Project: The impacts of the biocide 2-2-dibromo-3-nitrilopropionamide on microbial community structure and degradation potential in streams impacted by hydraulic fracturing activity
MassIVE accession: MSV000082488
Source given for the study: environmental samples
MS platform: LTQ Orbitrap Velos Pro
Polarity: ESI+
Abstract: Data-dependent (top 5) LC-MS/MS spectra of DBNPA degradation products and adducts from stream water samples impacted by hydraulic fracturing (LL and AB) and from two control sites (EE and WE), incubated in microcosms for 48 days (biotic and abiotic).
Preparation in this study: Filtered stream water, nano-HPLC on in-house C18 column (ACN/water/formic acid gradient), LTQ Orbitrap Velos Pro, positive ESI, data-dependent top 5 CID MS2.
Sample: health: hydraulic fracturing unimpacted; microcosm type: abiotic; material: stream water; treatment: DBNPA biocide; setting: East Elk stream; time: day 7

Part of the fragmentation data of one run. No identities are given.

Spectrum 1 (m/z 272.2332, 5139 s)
> 20 %: m/z 229.096, 255.170
5–20 %: m/z 64.993, 67.886, 72.981, 80.085, 119.995, 120.024, 136.005, 151.844, 192.122, 226.928, 239.024, 254.931, 257.079, 264.016

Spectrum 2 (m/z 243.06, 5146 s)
> 20 %: m/z 169.027, 181.930, 187.038, 196.953, 197.033, 197.058, 225.064, 225.977, 227.936
5–20 %: m/z 197.961, 198.969, 214.964, 215.069, 224.993, 226.144, 238.973
≤ 5 %: m/z 92.960, 117.995, 120.953, 129.957, 135.853, 154.003, 186.233, 190.869, 194.832, 220.181, 225.160, 240.988

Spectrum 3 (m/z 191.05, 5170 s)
> 20 %: m/z 116.987, 119.003, 129.959, 144.982, 145.990, 175.049
5–20 %: m/z 98.976, 116.996, 119.012, 145.027, 146.998, 162.957, 162.993, 163.038, 175.964
≤ 5 %: m/z 64.891, 100.992, 102.947, 120.024, 126.972, 126.983, 128.998, 130.966, 136.006, 147.043, 147.969, 164.000, 179.077

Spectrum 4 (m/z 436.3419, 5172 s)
> 20 %: m/z 227.195, 336.228, 337.232, 391.284, 418.326
5–20 %: m/z 149.868, 182.834, 209.165, 226.192, 279.161, 281.780, 289.124, 298.148, 315.037, 327.345, 337.973, 349.425, 360.125, 389.854, 392.841, 412.172, 417.918

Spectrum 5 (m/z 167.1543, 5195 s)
> 20 %: m/z 167.154
5–20 %: m/z 50.938, 67.091, 79.049, 80.890, 93.022, 115.134, 120.024, 121.073, 122.097, 126.128, 129.038

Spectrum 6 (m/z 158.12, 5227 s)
> 20 %: m/z 114.091, 140.107
5–20 %: m/z 96.961, 106.992, 113.060, 114.972, 116.976
≤ 5 %: m/z 69.964, 70.046, 90.043, 115.051, 120.023, 142.053, 155.801

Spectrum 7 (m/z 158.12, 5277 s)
> 20 %: m/z 114.091, 140.107
5–20 %: m/z 96.961, 106.992, 113.060, 116.976
≤ 5 %: m/z 57.932, 58.967, 60.910, 73.066, 82.958, 85.097, 114.972, 118.049, 124.967, 128.951

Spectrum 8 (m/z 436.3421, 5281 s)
> 20 %: m/z 336.228, 337.232, 391.284, 418.326
5–20 %: m/z 188.019, 209.165, 210.149, 226.192, 227.195, 275.936, 288.322, 324.914, 337.972, 339.387, 348.872, 417.917
≤ 5 %: m/z 113.973, 146.840, 148.013, 221.820, 256.142, 290.847, 311.715, 353.667, 397.869, 399.331, 405.852

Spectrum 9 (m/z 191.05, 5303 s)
> 20 %: m/z 116.987, 119.003, 129.959, 144.982, 145.990, 175.049, 175.964
5–20 %: m/z 98.976, 116.996, 119.011, 145.027, 146.998, 162.956, 162.993, 163.038
≤ 5 %: m/z 66.897, 79.056, 100.992, 126.983, 130.967, 136.006, 147.043, 147.969, 162.209, 175.920, 179.998, 181.171, 187.838

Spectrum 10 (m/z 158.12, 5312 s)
> 20 %: m/z 114.091, 140.107
5–20 %: m/z 96.961, 106.992, 113.060
≤ 5 %: m/z 50.921, 64.952, 84.992, 87.020, 87.946, 99.912, 105.918, 114.971, 116.976, 128.062, 128.950, 147.950

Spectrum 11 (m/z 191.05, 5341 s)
> 20 %: m/z 116.987, 129.959, 144.982, 145.990, 175.049
5–20 %: m/z 98.977, 116.996, 119.003, 119.012, 145.027, 146.998, 162.956, 162.993, 163.038, 175.964
≤ 5 %: m/z 72.094, 100.992, 106.026, 116.927, 126.971, 126.983, 130.966, 133.889, 147.969, 174.095, 178.890, 181.927, 182.998

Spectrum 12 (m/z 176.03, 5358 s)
> 20 %: m/z 146.035, 164.045, 174.041
5–20 %: m/z 136.005, 148.039
≤ 5 %: m/z 60.998, 75.927, 78.012, 84.050, 116.952, 154.185, 154.916
